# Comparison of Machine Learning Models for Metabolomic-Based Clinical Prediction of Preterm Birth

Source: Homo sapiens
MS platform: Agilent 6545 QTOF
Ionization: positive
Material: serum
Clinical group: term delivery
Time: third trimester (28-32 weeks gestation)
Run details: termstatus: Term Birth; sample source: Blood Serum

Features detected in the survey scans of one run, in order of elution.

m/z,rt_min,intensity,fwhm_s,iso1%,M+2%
479.281,5.33,2.8e3,6,-,-
223.094,5.34,1.5e3,8,-,-
267.156,5.34,1.1e3,5,-,-
245.114,5.34,1.1e3,4,-,-
327.177,5.34,8.8e2,5,-,-
450.241,5.34,7.7e2,3,-,-
449.234,5.34,7.2e2,7,-,-
231.023,5.35,1.9e3,3,-,-
480.284,5.35,5.8e2,7,-,-
221.115,5.36,3.0e3,5,14,-
325.124,5.37,2.7e3,3,15,-
281.135,5.37,7.9e2,31,-,-
163.073,5.37,8.9e2,3,-,-
167.038,5.37,4.9e2,9,-,-
275.088,5.38,6.5e2,3,-,-
153.091,5.39,1.2e3,10,-,-
362.222,5.39,8.3e2,9,-,-
209.049,5.39,8.9e2,11,-,-
277.140,5.40,5.1e2,9,-,-
311.145,5.40,4.9e2,13,-,-
218.211,5.40,2.2e3,3,15,-
223.130,5.41,3.6e3,3,13,-
285.130,5.41,3.1e3,4,12,-
207.099,5.41,2.4e3,4,-,-
215.065,5.41,2.1e3,8,-,-
272.185,5.41,1.5e3,3,-,-
125.541,5.41,1.3e3,7,-,-
197.117,5.41,1.3e3,4,-,-
179.106,5.42,5.3e2,6,-,-
619.750,5.42,1.3e3,3,56,-
197.079,5.42,9.8e2,3,-,-
112.084,5.42,5.6e2,9,-,-
213.120,5.42,5.2e2,3,-,-
630.740,5.43,6.3e2,3,73,-
331.172,5.43,5.3e2,14,-,-
638.724,5.44,9.9e2,3,64,-
237.110,5.44,3.5e3,5,12,-
523.307,5.44,1.8e3,7,-,-
286.200,5.45,5.5e2,4,-,-
247.086,5.45,1.3e3,3,-,-
145.017,5.45,6.6e2,3,-,-
121.556,5.45,5.9e2,3,-,-
101.043,5.46,1.2e3,3,-,-
107.070,5.46,7.8e2,3,-,-
425.300,5.46,2.3e3,3,22,-
373.182,5.46,1.8e3,3,19,-
283.114,5.46,5.6e2,6,-,-
183.081,5.46,5.4e2,4,-,-
494.268,5.46,5.3e2,3,-,-
221.078,5.47,9.1e2,4,-,-
241.104,5.47,1.2e3,4,-,-
223.169,5.47,9.8e2,4,-,-
227.161,5.48,7.3e2,3,-,-
241.204,5.48,2.5e3,4,33,-
300.252,5.48,5.7e2,3,-,-
287.146,5.49,3.1e3,3,15,-
343.171,5.49,2.8e3,4,14,-
279.120,5.49,1.3e3,9,-,-
182.190,5.49,1.0e3,4,-,-
386.240,5.49,5.9e2,3,-,-
213.049,5.49,5.3e2,4,-,-
191.068,5.50,3.5e3,4,8,-
123.081,5.50,1.6e3,4,-,-
165.067,5.50,6.5e2,3,-,-
211.094,5.51,1.8e3,4,-,-
273.169,5.51,3.2e3,3,14,-
134.547,5.51,2.0e3,4,-,-
227.059,5.51,1.3e3,4,-,-
171.101,5.51,8.9e2,11,-,-
139.007,5.51,8.0e2,3,-,-
214.143,5.51,7.7e2,3,-,-
125.096,5.51,6.8e2,12,-,-
233.076,5.52,1.1e3,3,-,-
208.085,5.52,5.1e2,2,-,-
406.248,5.52,1.0e3,8,-,-
497.308,5.52,6.1e2,5,-,-
109.064,5.52,5.4e2,7,-,-
223.094,5.53,1.6e3,5,-,-
233.138,5.53,5.9e2,3,-,-
567.333,5.53,9.5e2,7,-,-
156.559,5.53,6.9e2,4,-,-
277.102,5.53,6.7e2,4,-,-
375.197,5.53,5.6e2,11,-,-
215.127,5.54,1.4e3,3,-,-
299.182,5.54,9.5e2,4,-,-
327.177,5.55,5.7e2,10,-,-
225.146,5.56,8.4e2,5,-,-
202.017,5.57,1.1e3,3,-,-
277.140,5.57,6.0e2,8,-,-
160.991,5.58,1.8e3,3,-,-
137.054,5.58,7.8e2,5,-,-
269.135,5.58,2.7e3,12,15,-
283.151,5.58,2.0e3,3,-,-
235.154,5.58,1.4e3,5,-,-
208.035,5.58,9.5e2,3,-,-
159.065,5.58,6.1e2,3,-,-
101.060,5.59,1.4e3,7,-,-
197.115,5.59,1.3e3,5,-,-
213.073,5.60,5.6e2,3,-,-
239.125,5.60,1.2e3,5,-,-
611.359,5.62,6.4e2,7,-,-
351.110,5.62,5.5e2,4,-,-
205.083,5.62,1.5e3,4,-,-
245.174,5.62,1.1e3,3,-,-
281.099,5.62,7.2e2,7,-,-
223.048,5.62,6.1e2,3,-,-
86.518,5.62,6.0e2,6,-,-
99.080,5.63,2.6e3,4,-,-
267.119,5.63,1.3e3,13,-,-
112.991,5.63,6.0e2,5,-,-
112.028,5.63,5.4e2,5,-,-
307.151,5.63,4.9e2,9,-,-
292.070,5.63,2.9e3,4,-,-
172.028,5.63,2.3e3,4,-,-
235.092,5.63,2.1e3,4,-,-
188.000,5.63,1.6e3,3,-,-
465.200,5.63,1.6e3,3,-,-
202.112,5.63,1.1e3,2,-,-
345.187,5.63,8.3e2,11,-,-
218.087,5.63,7.5e2,2,-,-
136.056,5.63,7.0e2,4,-,-
208.130,5.63,6.6e2,6,-,-
434.158,5.63,5.8e2,2,-,-
201.096,5.63,5.0e2,3,-,-
191.127,5.64,3.6e3,3,14,-
161.065,5.64,1.4e3,4,-,-
217.081,5.64,1.2e3,3,-,-
117.091,5.64,8.8e2,3,-,-
482.190,5.64,8.6e2,3,-,-
212.098,5.64,6.2e2,2,-,-
311.145,5.64,5.6e2,11,-,-
238.142,5.64,5.5e2,4,-,-
377.046,5.64,5.1e2,4,-,-
109.101,5.64,7.4e2,5,-,-
71.086,5.65,1.1e3,5,-,-
156.067,5.65,5.4e2,4,-,-
275.100,5.66,3.5e3,3,-,-
186.221,5.66,1.3e3,3,-,-
167.118,5.66,9.4e2,4,-,-
177.088,5.66,1.8e3,5,-,-
419.224,5.66,6.3e2,10,-,-
329.156,5.66,5.5e2,14,-,-
234.112,5.67,1.2e3,3,-,-
184.206,5.67,9.2e2,4,-,-
142.122,5.68,6.7e2,6,-,-
122.097,5.68,5.7e2,4,-,-
235.130,5.68,4.9e2,6,-,-
128.107,5.69,3.3e3,3,-,-
239.162,5.70,9.3e2,13,-,-
181.120,5.71,7.2e2,4,-,-
493.297,5.71,3.6e3,8,22,-
333.144,5.73,2.8e3,4,19,-
207.159,5.73,1.4e3,3,-,-
267.156,5.73,7.7e2,4,-,-
263.125,5.73,6.1e2,33,-,-
192.065,5.73,5.5e2,3,-,-
247.153,5.74,5.7e2,4,-,-
280.165,5.74,4.9e2,2,-,-
463.249,5.76,6.3e2,8,-,-
253.141,5.76,2.5e3,5,-,-
153.128,5.76,1.4e3,4,-,-
135.117,5.76,9.1e2,3,-,-
151.070,5.77,1.5e3,3,-,-
355.125,5.77,9.7e2,3,-,-
227.164,5.77,9.6e2,3,-,-
263.185,5.77,6.2e2,3,-,-
142.064,5.77,5.3e2,3,-,-
347.137,5.77,5.2e2,3,-,-
301.118,5.77,4.9e2,3,-,-
315.177,5.77,8.8e2,4,-,-
98.984,5.78,1.5e3,4,-,-
310.200,5.79,1.0e3,5,-,-
309.226,5.80,5.6e2,9,-,-
537.323,5.81,2.9e3,8,-,-
301.161,5.81,6.7e2,9,-,-
265.104,5.81,1.3e3,3,-,-
309.130,5.81,6.8e2,4,-,-
249.109,5.82,3.3e3,3,14,-
269.099,5.82,1.7e3,6,-,-
314.232,5.82,1.7e3,2,-,-
200.128,5.82,1.3e3,3,-,-
203.104,5.82,6.8e2,3,-,-
238.141,5.82,6.5e2,3,-,-
241.141,5.82,2.9e3,4,11,-
274.141,5.82,1.8e3,4,-,-
538.326,5.82,6.5e2,8,-,-
206.115,5.82,4.9e2,4,-,-
205.083,5.83,2.1e3,6,20,-
251.088,5.83,1.3e3,9,-,-
225.110,5.83,6.1e2,7,-,-
311.145,5.83,1.5e3,5,21,86
246.130,5.83,1.1e3,4,33,-
296.107,5.83,8.9e2,3,-,-
229.075,5.84,1.9e3,4,-,-
71.086,5.84,1.7e3,8,-,-
219.089,5.84,1.4e3,3,41,-
203.111,5.84,8.3e2,4,-,-
341.189,5.84,7.7e2,3,-,-
301.141,5.84,6.2e2,3,-,-
231.106,5.84,6.2e2,4,-,-
